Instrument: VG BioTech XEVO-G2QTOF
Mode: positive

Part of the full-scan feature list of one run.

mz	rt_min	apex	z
140.105	1.91	1.5e2	-
163.039	2.17	1.0e2	-
163.038	2.69	1.8e3	1
758.225	3.14	1.6e3	-
145.028	3.21	1.6e2	-
303.050	3.92	4.7e3	-
465.104	3.92	3.7e2	-
305.052	3.92	1.7e2	-
287.055	4.11	1.3e3	-
287.055	4.19	1.2e4	1
420.188	4.57	7.5e1	-
607.278	4.58	3.1e3	1
606.273	4.58	2.9e3	-
421.168	4.58	6.2e2	-
169.088	4.60	5.5e2	-
123.080	4.60	2.5e2	-
122.026	4.60	7.5e1	-
109.064	4.60	4.9e1	-
251.148	4.60	3.8e1	-
171.080	4.61	6.2e2	-
299.165	5.01	5.6e1	-
157.108	5.01	2.3e1	-
265.156	5.24	1.2e2	-
133.102	5.27	5.5e1	-
169.089	5.37	1.6e2	-
123.079	5.42	5.4e2	-
125.094	5.45	2.3e2	-
1202.454	5.49	1.5e3	-
169.085	5.49	1.5e3	1
1203.478	5.49	6.1e2	-
503.272	5.49	5.4e2	-
449.233	5.49	3.2e2	-
1086.481	5.49	1.6e2	-
1085.502	5.49	7.7e1	-
467.244	5.51	4.1e2	-
751.298	5.51	3.9e1	-
547.197	5.52	1.3e2	-
431.213	5.52	1.0e2	-
397.138	5.52	8.5e1	-
1006.508	5.52	3.9e1	-
